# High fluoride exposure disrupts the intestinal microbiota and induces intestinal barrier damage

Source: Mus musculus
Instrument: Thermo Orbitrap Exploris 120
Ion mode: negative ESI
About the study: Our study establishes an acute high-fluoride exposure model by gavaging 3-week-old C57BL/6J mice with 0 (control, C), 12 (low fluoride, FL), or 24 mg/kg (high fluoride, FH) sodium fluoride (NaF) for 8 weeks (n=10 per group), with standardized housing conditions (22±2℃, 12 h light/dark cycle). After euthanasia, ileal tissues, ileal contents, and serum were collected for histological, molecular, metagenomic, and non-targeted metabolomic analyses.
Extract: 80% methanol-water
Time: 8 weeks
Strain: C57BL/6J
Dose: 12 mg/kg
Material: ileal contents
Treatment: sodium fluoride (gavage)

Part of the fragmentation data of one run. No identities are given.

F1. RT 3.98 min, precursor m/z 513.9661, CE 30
moz = [57.144]
int = [100]

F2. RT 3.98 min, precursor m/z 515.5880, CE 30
moz = [514.282, 515.083, 515.286, 515.443, 515.488]
int = [1, 1, 100, 1, 1]

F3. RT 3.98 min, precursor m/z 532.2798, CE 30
moz = [59.032, 122.975, 124.971, 532.279]
int = [1, 5, 3, 100]

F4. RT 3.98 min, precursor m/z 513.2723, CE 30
moz = [56.920, 57.031, 235.193, 235.223, 513.269]
int = [3, 3, 1, 1, 100]

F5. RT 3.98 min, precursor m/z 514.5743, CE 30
moz = [514.080, 514.282, 514.442, 514.483]
int = [1, 100, 1, 1]

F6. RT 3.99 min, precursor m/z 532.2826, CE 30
moz = [59.032, 122.976, 123.978, 124.971, 514.271, 532.279]
int = [1, 5, 1, 3, 1, 100]

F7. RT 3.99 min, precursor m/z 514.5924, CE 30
moz = [514.080, 514.282, 514.443, 514.483]
int = [1, 100, 1, 1]

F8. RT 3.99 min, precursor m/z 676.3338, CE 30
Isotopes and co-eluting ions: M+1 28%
moz = [676.030, 676.335, 676.578, 676.637]
int = [1, 100, 1, 1]

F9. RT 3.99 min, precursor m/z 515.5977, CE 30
moz = [514.284, 515.085, 515.286, 515.489]
int = [1, 1, 100, 1]

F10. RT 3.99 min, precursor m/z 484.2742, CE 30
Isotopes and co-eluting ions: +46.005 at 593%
moz = [78.959, 152.996, 154.000, 171.006, 172.009, 391.188, 392.191, 410.204, 484.274]
int = [6, 5, 1, 10, 2, 2, 7, 1, 100]

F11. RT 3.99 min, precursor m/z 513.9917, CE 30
moz = [57.144]
int = [100]

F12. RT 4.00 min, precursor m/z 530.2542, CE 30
moz = [58.921, 122.976]
int = [58, 100]
